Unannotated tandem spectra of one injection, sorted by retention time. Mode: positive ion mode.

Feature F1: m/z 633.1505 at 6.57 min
# M/Z	RA [%]
149.0221	1.0
223.0473	3.7
224.0475	1.8
225.0270	3.3
226.0272	2.4
227.0217	1.8
266.9855	1.9
268.9832	1.2
281.0384	1.8
283.0340	0.9
285.0001	2.9
285.9958	1.1
286.9951	4.0
299.0507	4.4
300.0512	1.4
301.0518	2.6
302.0469	1.1
343.0067	1.5
355.0599	5.4
356.0605	3.3
357.0600	8.2
358.0601	2.2
359.0200	1.9
360.0191	1.2
361.0196	2.9
373.0887	2.2
430.0934	1.0
633.1497	100.0

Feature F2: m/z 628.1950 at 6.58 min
# M/Z	RA [%]
73.0120	9.9
167.0341	6.6
207.0133	8.5
223.0460	47.0
224.0476	7.1
225.0263	22.8
229.1381	5.3
266.9850	13.1
281.0378	10.9
282.0394	6.9
284.9964	45.0
285.9972	15.9
297.0694	8.8
299.0506	51.5
300.0503	18.6
301.0464	8.1
303.0115	5.5
341.0093	9.1
355.0603	100.0
356.0612	36.6
357.0610	22.1
359.0189	28.5
360.0220	12.2
361.0153	5.8
371.0923	19.4
372.0920	6.3
429.0823	9.6
625.0394	8.5

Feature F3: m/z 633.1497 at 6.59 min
# M/Z	RA [%]
73.0106	1.6
149.0208	1.8
223.0454	6.1
224.0508	1.4
225.0413	3.5
227.0248	3.9
268.9837	1.7
281.0380	2.0
282.0382	2.0
283.0324	1.9
284.9945	3.3
285.9965	3.5
286.9941	3.5
299.0499	4.6
300.0497	3.4
301.0501	4.6
303.0089	1.4
305.0044	1.5
355.0630	5.1
356.0652	3.3
357.0583	12.1
358.0570	2.7
359.0233	1.4
361.0177	3.7
372.0930	1.6
373.0906	2.0
431.0807	1.8
633.1497	100.0

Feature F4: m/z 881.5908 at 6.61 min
# M/Z	RA [%]
126.0280	23.7
134.0331	4.9
142.0011	34.4
150.0320	9.8
151.0624	16.6
166.0034	20.8
168.0433	100.0
169.0450	7.4
184.0162	44.2
186.0540	3.0
193.0775	28.2
194.0828	4.1
206.0032	12.8
231.0383	10.5
248.0172	40.2
249.0469	22.2
266.0294	28.8
267.0316	4.3
273.0503	15.4
283.0054	5.5
284.0392	21.1
285.0480	4.9
291.0630	66.5
292.0667	7.9
309.0726	44.3
310.0714	3.9
327.0839	58.1
328.0906	8.7

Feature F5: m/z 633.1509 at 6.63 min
# M/Z	RA [%]
223.0433	5.9
225.0322	4.6
261.1100	3.4
284.9955	5.5
285.9990	3.3
286.9946	6.0
299.0484	8.5
300.0467	6.8
302.0500	3.9
341.1733	3.6
355.0596	7.4
356.0646	4.1
357.0592	5.7
358.0582	3.9
360.0254	2.8
361.0171	5.5
570.2932	2.9
633.1501	100.0

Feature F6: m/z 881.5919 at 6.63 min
# M/Z	RA [%]
108.0160	5.0
126.0283	7.9
142.0018	24.6
150.0298	5.1
151.0640	13.5
166.0047	7.7
168.0438	100.0
169.0474	6.4
184.0160	46.6
186.0563	5.7
193.0786	36.9
206.0037	9.3
231.0387	4.8
248.0172	17.0
249.0205	3.7
249.0473	21.6
250.0508	4.2
266.0284	37.6
267.0352	4.2
273.0509	12.3
283.0049	4.7
284.0412	26.0
291.0618	58.7
292.0629	8.8
309.0736	34.0
310.0793	4.3
327.0849	39.3
328.0872	6.9

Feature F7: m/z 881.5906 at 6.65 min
# M/Z	RA [%]
108.0143	3.5
109.0002	2.4
126.0291	14.7
142.0021	22.1
150.0323	7.2
151.0617	12.1
166.0053	15.2
168.0434	100.0
169.0470	7.4
184.0157	38.1
193.0779	26.7
206.0043	6.4
231.0382	5.3
232.0178	3.8
248.0167	22.0
249.0175	2.5
249.0476	27.7
250.0478	3.0
266.0291	23.6
273.0506	11.0
284.0417	24.4
285.0425	3.3
291.0620	48.6
292.0656	5.0
309.0740	24.7
310.0813	5.1
327.0850	46.0
328.0920	5.9

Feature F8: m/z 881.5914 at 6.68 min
# M/Z	RA [%]
108.0139	2.4
124.0513	2.5
126.0285	11.1
142.0017	20.2
150.0321	5.6
151.0621	14.3
166.0026	15.3
168.0439	100.0
169.0482	8.6
184.0171	37.2
193.0774	30.0
194.0840	4.4
206.0032	11.2
231.0396	5.0
232.0214	5.1
248.0154	23.8
249.0479	27.9
266.0286	25.1
273.0496	14.1
283.0063	4.1
284.0394	28.3
285.0408	3.5
291.0621	66.0
292.0644	7.5
309.0732	33.8
310.0776	2.9
327.0851	48.3
328.0866	5.9

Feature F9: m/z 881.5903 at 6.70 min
# M/Z	RA [%]
108.0135	4.7
126.0275	8.3
134.0339	5.5
142.0024	25.7
150.0314	9.1
151.0632	14.7
166.0060	11.7
168.0436	100.0
169.0479	9.5
184.0171	42.6
193.0771	27.0
194.0802	4.0
206.0051	8.6
231.0353	6.4
232.0210	5.5
248.0165	33.9
249.0227	5.1
249.0490	33.7
266.0279	30.0
273.0492	12.5
284.0404	31.6
285.0446	5.4
291.0614	62.7
292.0651	8.3
309.0732	44.0
310.0734	4.6
327.0856	64.0
328.0884	5.5

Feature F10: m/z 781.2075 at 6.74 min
# M/Z	RA [%]
184.0531	100.0
185.0574	9.6
223.0489	3.0
393.2929	3.6
523.4711	6.8
524.4763	4.5
599.4990	3.4
605.5421	2.7
777.5825	2.8
781.2072	71.0

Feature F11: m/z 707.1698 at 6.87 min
# M/Z	RA [%]
73.0115	2.9
184.0552	1.7
194.9825	4.2
223.0455	5.2
224.0454	1.8
225.0269	4.1
284.9963	3.0
286.9980	4.1
299.0510	3.1
300.0508	3.1
301.0492	3.1
343.0032	2.8
355.0592	8.3
356.0610	6.7
357.0612	9.0
358.0561	2.5
359.0188	2.7
360.0159	1.8
361.0189	7.8
373.0914	2.1
374.0900	2.4
430.0798	3.0
431.0825	3.0
537.4855	11.3
538.4826	2.5
705.3694	1.8
705.5112	2.0
707.1699	100.0

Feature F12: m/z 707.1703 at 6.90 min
# M/Z	RA [%]
167.0310	1.4
194.9839	1.2
223.0454	3.7
224.0500	3.1
225.0315	1.9
226.0284	1.5
281.0395	2.2
284.9978	2.9
285.9952	1.2
286.9987	2.3
287.9947	1.1
299.0496	4.7
300.0506	3.4
301.0468	3.5
344.0019	1.1
355.0612	6.0
356.0621	7.5
357.0596	9.8
358.0585	2.9
359.0205	4.1
360.0206	2.5
361.0196	5.7
362.0173	1.3
372.0926	1.6
373.0911	2.7
431.0789	3.5
537.4883	5.5
707.1695	100.0

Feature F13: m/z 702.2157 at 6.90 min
# M/Z	RA [%]
149.0218	5.7
162.0548	4.4
167.0326	9.2
223.0465	42.7
224.0486	6.5
225.0257	13.1
226.0285	6.7
266.9849	7.8
281.0383	12.7
284.9980	23.6
285.9983	7.9
297.0686	13.3
299.0502	48.1
300.0504	9.8
301.0473	9.3
341.0078	11.7
355.0612	100.0
356.0620	38.3
357.0587	16.9
359.0204	41.6
360.0180	14.9
361.0193	9.8
371.0916	19.9
372.0938	7.9
373.0745	6.6
429.0830	21.7
430.0858	6.9
445.1132	7.1

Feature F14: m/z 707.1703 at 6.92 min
# M/Z	RA [%]
73.0124	2.2
149.0204	2.4
194.9821	2.1
223.0474	4.6
224.0474	3.3
225.0397	2.8
283.0339	1.8
284.9977	3.7
285.9993	2.8
286.9924	2.4
299.0502	4.2
300.0515	4.1
301.0486	5.4
355.0627	7.6
356.0624	6.4
357.0601	10.5
358.0611	3.8
359.0210	3.9
360.0208	2.8
361.0159	5.0
362.0154	1.9
371.0941	2.2
372.0907	2.2
373.0953	2.4
431.0798	3.7
537.4857	5.2
538.4869	1.9
707.1700	100.0

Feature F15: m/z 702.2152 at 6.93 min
# M/Z	RA [%]
73.0109	8.2
149.0205	8.4
167.0364	8.1
194.9832	9.6
223.0464	49.4
224.0495	13.5
225.0268	25.3
266.9868	11.7
281.0392	20.4
282.0400	7.0
284.9972	30.6
285.9983	13.0
286.9931	7.4
297.0696	10.3
299.0492	45.5
300.0513	15.4
341.0107	13.7
355.0613	100.0
356.0622	39.7
357.0613	23.5
359.0207	56.1
360.0212	16.9
361.0186	13.9
371.0943	30.8
373.0789	9.5
429.0828	26.9
430.0860	13.3
445.1151	8.0

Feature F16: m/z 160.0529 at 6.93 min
# M/Z	RA [%]
103.0234	5.7
115.0239	11.1
117.0289	13.3
130.0391	100.0
131.0449	9.1
132.0548	25.7
142.0383	5.1
143.0469	26.8
160.0531	22.7

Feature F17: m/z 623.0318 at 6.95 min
# M/Z	RA [%]
269.9233	4.2
289.9308	6.8
290.9172	3.9
291.9261	4.6
329.9468	3.8
331.9444	12.5
333.9406	4.0
351.9523	8.1
353.9465	5.0
373.9555	3.8
393.9642	21.0
395.9590	4.1
413.9704	13.9
415.9667	13.2
455.9830	18.9
457.9807	5.5
475.9901	25.3
477.9857	36.8
540.0045	100.0
541.0072	10.7
558.0148	31.8
623.0312	89.3

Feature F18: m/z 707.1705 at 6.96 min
# M/Z	RA [%]
73.0127	1.9
194.9845	5.0
223.0436	4.1
224.0501	3.3
225.0220	2.5
227.0219	1.8
282.0359	2.4
283.0364	2.7
284.9956	5.3
285.9940	3.2
286.9961	3.2
299.0489	4.9
300.0578	2.4
301.0498	3.4
355.0595	5.3
356.0637	5.8
357.0573	12.2
358.0597	2.1
359.0189	4.4
360.0229	4.4
361.0219	5.9
362.0166	1.6
373.0920	4.0
430.0944	1.7
431.0797	2.5
537.4857	15.8
538.4909	6.0
707.1713	100.0

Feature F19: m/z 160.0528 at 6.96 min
# M/Z	RA [%]
115.0265	16.4
116.0232	7.0
117.0272	19.1
120.0280	4.4
130.0389	100.0
131.0464	9.9
132.0529	12.4
142.0385	5.1
143.0469	25.9
158.0343	5.4
160.0542	17.9

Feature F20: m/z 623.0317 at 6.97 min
# M/Z	RA [%]
125.9640	3.8
269.9252	5.1
287.9349	4.1
289.9318	7.8
290.9146	4.8
291.9256	4.5
329.9468	4.1
331.9442	12.4
333.9384	3.7
351.9510	9.7
353.9474	5.0
373.9579	5.2
393.9636	23.8
395.9594	5.2
413.9706	15.8
415.9658	14.6
455.9831	20.9
457.9792	7.6
475.9901	23.3
477.9857	39.4
478.9845	4.4
540.0040	100.0
541.0072	11.2
558.0156	34.3
559.0189	3.6
623.0315	86.0

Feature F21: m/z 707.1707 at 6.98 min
# M/Z	RA [%]
184.8704	5.9
194.9863	6.9
223.0442	9.7
225.0274	6.2
284.7989	8.3
299.2486	5.6
300.0482	5.2
301.0538	6.6
355.0593	8.2
356.0610	6.4
357.0575	10.4
495.2562	5.7
537.4838	45.7
538.4858	7.6
551.3270	5.5
704.4586	4.5
707.1715	100.0

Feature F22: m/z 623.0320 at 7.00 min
# M/Z	RA [%]
125.9640	4.0
269.9223	3.9
287.9342	4.3
289.9312	6.0
290.9162	4.6
291.9262	4.1
331.9442	14.2
333.9405	4.1
351.9515	10.5
353.9470	5.2
373.9555	5.2
393.9634	23.1
395.9618	4.6
413.9705	12.9
415.9664	14.6
455.9828	20.9
457.9784	5.8
475.9901	19.8
477.9853	38.9
478.9872	4.0
540.0037	100.0
541.0053	9.3
558.0143	32.9
623.0319	91.0

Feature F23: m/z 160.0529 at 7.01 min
# M/Z	RA [%]
115.0250	15.0
116.0231	4.3
117.0295	11.0
130.0388	100.0
131.0442	8.2
132.0556	23.3
143.0486	16.3
144.0502	8.6
160.0525	22.3

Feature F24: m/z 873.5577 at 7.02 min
# M/Z	RA [%]
284.8029	4.4
873.5588	100.0

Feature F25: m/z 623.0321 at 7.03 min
# M/Z	RA [%]
269.9244	4.2
287.9335	4.3
289.9325	6.8
290.9146	4.9
291.9268	3.9
329.9487	4.7
331.9441	12.9
333.9418	3.8
351.9513	9.4
353.9464	4.6
373.9574	4.0
393.9634	20.7
395.9597	3.5
413.9713	14.1
415.9664	15.0
455.9838	19.8
457.9812	5.8
475.9902	22.7
477.9849	37.7
478.9843	4.4
540.0040	100.0
541.0071	9.2
558.0153	34.3
623.0321	84.6

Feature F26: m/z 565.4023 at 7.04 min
# M/Z	RA [%]
105.0416	8.3
119.0573	10.1
133.0379	100.0
134.0422	14.5
137.0701	7.2
139.0859	7.7
143.0608	9.2
145.0768	10.9
157.0781	8.5
159.0937	8.5
161.0736	6.8
185.1127	6.0
195.0965	6.4
197.1120	5.6
199.1332	5.8
203.1252	46.1
204.1281	11.0
211.1297	5.7
215.1242	13.6
221.1145	5.8
281.2821	8.9
282.2679	39.3
283.2696	13.1
299.2943	9.8
309.3184	7.4
310.2999	42.4
311.3036	17.4
327.3277	10.9

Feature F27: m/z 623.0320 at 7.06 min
# M/Z	RA [%]
287.9345	4.5
289.9327	7.2
291.9260	4.0
329.9484	3.9
331.9439	11.6
333.9396	4.2
351.9519	9.5
353.9491	4.6
373.9570	4.7
393.9638	22.4
395.9612	4.1
413.9708	14.3
415.9663	13.1
455.9823	20.8
457.9778	6.2
475.9906	22.0
477.9856	36.9
478.9850	3.9
540.0042	100.0
541.0074	8.8
558.0154	32.4
623.0316	91.5

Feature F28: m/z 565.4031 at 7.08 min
# M/Z	RA [%]
105.0397	7.5
119.0578	8.0
133.0388	100.0
133.0745	5.9
134.0423	11.5
137.0700	7.5
139.0863	7.1
145.0775	6.3
147.0553	7.4
147.0923	8.6
157.0780	9.8
159.0941	8.5
171.0939	8.4
185.1128	8.4
191.1238	5.7
197.1122	7.7
199.1279	6.1
203.1247	52.1
204.1274	8.1
209.1146	8.9
215.1245	6.5
281.2833	6.7
282.2664	39.8
283.2706	11.3
309.3134	5.6
310.3001	42.1
311.2991	6.3
327.3278	7.5

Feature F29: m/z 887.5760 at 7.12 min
# M/Z	RA [%]
194.9814	1.7
523.4644	1.3
574.4443	1.1
627.3668	2.0
717.4680	1.4
887.5734	100.0

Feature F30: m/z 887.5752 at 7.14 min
# M/Z	RA [%]
194.9827	2.1
383.2220	2.6
717.4747	3.0
887.5754	100.0

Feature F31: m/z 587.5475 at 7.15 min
# M/Z	RA [%]
267.1107	2.4
558.0176	12.4
584.5582	2.2
585.4285	4.3
586.0430	2.2
587.5467	100.0

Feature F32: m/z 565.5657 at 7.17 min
# M/Z	RA [%]
71.0495	1.8
80.9159	1.9
133.0384	18.8
139.0879	1.9
147.0898	2.0
159.0919	3.7
169.0769	1.8
183.0987	3.2
185.0765	1.9
185.1095	3.2
190.8831	2.2
197.1130	2.1
203.1245	6.4
204.1301	2.0
205.1400	2.0
213.1115	2.1
221.1164	1.9
281.2818	15.1
282.2661	94.2
283.2693	23.5
284.2797	6.8
299.2935	19.8
309.3133	19.1
310.2991	100.0
311.3044	16.5
312.3117	3.6
327.3254	21.1
565.5670	4.7

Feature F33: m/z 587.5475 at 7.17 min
# M/Z	RA [%]
80.9145	2.0
190.8843	2.1
437.1879	2.2
475.9879	2.4
558.0146	11.6
585.4808	4.0
587.5468	100.0

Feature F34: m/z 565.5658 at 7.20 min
# M/Z	RA [%]
105.0380	1.5
119.0564	1.7
121.0728	1.4
133.0395	10.6
137.1084	1.3
139.0869	1.5
185.1102	1.8
203.1248	4.2
204.1284	2.1
281.2837	18.7
282.2671	100.0
283.2685	22.3
284.2778	5.5
299.2930	15.1
300.2988	5.1
309.3168	16.6
310.3005	81.5
311.3036	24.6
312.3063	3.8
327.3274	21.8
328.3296	4.4
563.3780	1.8
565.5635	8.3

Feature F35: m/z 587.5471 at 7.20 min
# M/Z	RA [%]
233.1449	2.3
455.9793	1.4
475.1736	1.6
558.0145	10.3
585.4221	1.9
586.0450	3.6
587.5475	100.0

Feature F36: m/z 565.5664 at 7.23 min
# M/Z	RA [%]
119.0567	2.0
133.0394	5.4
139.0863	2.1
197.1108	1.3
203.1240	3.7
204.1254	1.1
248.1422	1.2
281.2833	17.8
282.2663	100.0
283.2692	22.2
284.2795	4.8
299.2927	16.7
300.2961	3.2
309.3148	17.2
310.2992	99.1
311.3022	18.7
312.3133	3.9
326.1564	1.2
327.3259	19.4
328.3312	8.6
562.3940	1.2
565.5630	4.0

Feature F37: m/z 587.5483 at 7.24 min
# M/Z	RA [%]
419.1252	1.1
437.1884	2.2
531.2500	1.7
532.2507	1.1
558.0140	4.6
585.4709	2.3
586.0439	1.7
587.5477	100.0

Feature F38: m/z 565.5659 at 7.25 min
# M/Z	RA [%]
133.0401	2.5
184.8659	2.0
245.0980	1.1
281.2841	14.1
282.2663	100.0
283.2700	20.1
284.2823	5.5
299.2946	18.4
300.2975	5.3
309.3158	17.6
310.2994	83.8
311.3018	26.2
312.3106	1.4
327.3266	20.7
328.3315	3.8
548.5670	1.3
565.5642	4.3

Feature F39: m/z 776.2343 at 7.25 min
# M/Z	RA [%]
149.0201	7.0
167.0329	8.0
223.0468	24.8
225.0256	9.5
266.9857	5.6
281.0372	14.3
284.9973	21.0
286.0002	5.9
297.0722	5.9
299.0500	44.0
300.0482	13.7
301.0483	9.1
341.0067	7.5
355.0615	100.0
356.0616	31.0
357.0591	19.8
359.0202	44.1
360.0211	13.9
361.0182	7.9
371.0923	24.2
372.0945	7.1
373.0837	6.7
415.0301	9.3
429.0827	23.3
430.0826	9.4
431.0829	5.2
445.1151	7.2
603.5362	5.3

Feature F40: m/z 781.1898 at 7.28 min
# M/Z	RA [%]
73.0110	3.7
167.0341	4.7
184.0527	6.5
223.0463	12.4
224.0475	4.2
225.0431	6.4
281.0366	4.6
283.0385	3.1
284.9961	9.6
285.9973	5.2
286.9951	5.8
299.0518	13.8
300.0504	9.1
301.0473	13.3
355.0616	27.2
356.0625	19.7
357.0596	28.1
358.0601	6.4
359.0205	10.9
360.0246	5.9
361.0207	8.1
371.0940	5.6
372.0933	5.3
373.0911	7.8
429.0842	3.2
430.0816	4.1
431.0811	6.5
781.1907	100.0

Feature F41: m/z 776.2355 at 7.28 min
# M/Z	RA [%]
73.0115	5.3
149.0219	10.3
167.0323	9.4
223.0464	25.6
224.0471	4.8
225.0268	8.2
266.9864	4.8
281.0382	15.7
282.0395	4.7
284.9972	25.7
285.9995	7.4
299.0501	39.6
300.0518	14.2
341.0084	10.9
355.0611	100.0
356.0620	31.6
357.0580	20.5
358.0614	4.6
359.0211	35.7
360.0210	14.6
361.0173	6.9
371.0930	25.6
372.0947	12.0
373.0823	5.9
415.0305	5.2
429.0849	23.0
430.0855	9.7
445.1178	8.8

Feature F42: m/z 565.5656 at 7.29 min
# M/Z	RA [%]
70.0298	1.7
281.2819	15.8
282.2676	97.4
283.2700	21.0
284.2804	4.6
285.2854	1.8
299.2938	24.3
300.2977	4.5
301.3030	1.5
309.3155	18.8
310.2994	100.0
311.3033	24.0
312.3076	4.0
327.3258	19.7
328.3292	4.2
563.3582	1.4
565.5677	4.9

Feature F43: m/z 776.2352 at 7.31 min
# M/Z	RA [%]
91.0249	5.6
149.0208	5.7
167.0341	12.1
194.9841	6.0
223.0474	34.6
224.0469	7.5
225.0235	8.7
281.0385	15.1
284.9955	24.7
285.9997	7.5
297.0679	6.0
299.0497	40.4
300.0514	11.4
301.0488	7.5
341.0078	12.0
344.9692	5.9
355.0609	100.0
356.0598	45.6
357.0550	13.9
359.0207	33.9
360.0202	14.6
361.0207	6.8
371.0915	22.2
373.0800	7.1
429.0829	16.6
430.0867	6.6
445.1118	8.0
603.5316	17.9

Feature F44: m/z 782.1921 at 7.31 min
# M/Z	RA [%]
124.0592	10.2
184.0534	50.7
224.0521	8.0
261.0200	5.0
281.0388	8.7
284.9946	5.8
287.0019	6.7
299.0513	9.7
302.0463	6.3
341.0061	8.7
355.0625	12.0
356.0636	6.1
357.0538	21.3
358.0592	12.2
359.0225	8.7
361.0197	9.9
362.0107	5.1
373.0900	8.7
374.0877	4.9
433.0894	4.7
663.4495	5.3
780.3829	6.8
782.1859	100.0

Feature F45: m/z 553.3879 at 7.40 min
# M/Z	RA [%]
225.0233	4.9
229.1384	14.3
245.0986	12.4
263.1836	5.4
277.1225	4.4
283.2509	5.1
299.2514	8.8
313.1705	49.2
314.1788	7.6
326.2028	4.3
360.1764	5.1
550.6269	100.0
551.6296	41.8
553.3850	17.4

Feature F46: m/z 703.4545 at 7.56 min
# M/Z	RA [%]
162.0534	10.0
194.9838	46.1
223.0482	5.3
285.0009	4.4
355.0598	9.3
356.0622	5.4
509.4489	16.8
537.4835	6.5
559.4642	4.2
603.4888	4.1
700.4180	6.8
701.4213	5.7
703.4526	100.0

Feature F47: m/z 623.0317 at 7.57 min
# M/Z	RA [%]
125.9647	5.4
269.9243	4.3
287.9359	3.5
289.9299	8.0
290.9145	4.8
291.9272	5.5
311.9362	4.0
331.9440	13.0
333.9405	4.3
351.9521	10.2
353.9484	4.8
373.9580	4.5
393.9648	24.0
413.9707	15.4
415.9668	13.0
455.9828	19.7
457.9779	6.7
475.9899	20.6
477.9859	35.7
540.0039	100.0
541.0074	9.9
558.0156	31.3
623.0317	80.3

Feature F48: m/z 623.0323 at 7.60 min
# M/Z	RA [%]
125.9643	3.8
269.9238	4.5
289.9322	7.4
290.9171	5.9
291.9263	4.1
329.9486	3.9
331.9445	13.4
351.9500	8.9
353.9490	5.8
393.9632	24.0
395.9604	5.2
413.9690	15.4
415.9657	16.6
455.9826	21.1
457.9782	6.4
475.9887	22.9
477.9849	40.7
478.9852	4.5
540.0040	100.0
541.0063	9.6
558.0155	32.4
623.0319	90.6

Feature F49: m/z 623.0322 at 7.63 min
# M/Z	RA [%]
269.9235	5.8
289.9325	9.5
290.9149	4.1
329.9475	4.0
331.9439	13.9
333.9411	4.5
351.9524	8.5
352.9355	4.6
353.9449	4.0
373.9557	5.0
393.9633	22.9
395.9606	4.4
413.9704	20.7
415.9653	15.7
455.9832	20.0
457.9836	6.3
475.9903	24.6
477.9853	40.1
540.0038	100.0
541.0079	9.8
558.0149	36.1
623.0319	96.3

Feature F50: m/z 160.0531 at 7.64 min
# M/Z	RA [%]
103.0247	4.6
115.0255	11.7
117.0297	18.2
120.0265	4.4
130.0390	100.0
131.0478	5.4
132.0182	5.0
132.0546	33.3
143.0490	24.6
160.0524	25.8

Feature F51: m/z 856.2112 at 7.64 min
# M/Z	RA [%]
167.0361	5.1
223.0462	13.2
224.0470	4.8
225.0266	4.3
266.9855	4.1
281.0406	5.1
284.9984	9.8
285.9998	4.4
297.0685	5.4
299.0514	11.5
300.0519	4.3
301.0482	12.7
343.0136	4.1
355.0608	28.2
356.0632	17.1
357.0622	31.9
358.0606	11.9
359.0255	11.4
360.0201	8.7
361.0175	8.9
371.0939	8.9
373.0937	11.2
374.0916	4.4
429.0835	4.3
430.0823	9.1
431.0799	10.5
432.0819	4.6
856.2100	100.0

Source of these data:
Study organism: Skin microbe isolates
Mass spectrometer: impact HD
Extract: SPE HLB, 100% MeOH elution
Material: culture extract of skin isolate
Setting: human skin isolate
Medium: TSB
Dataset: Human Skin Microbiome Isolates
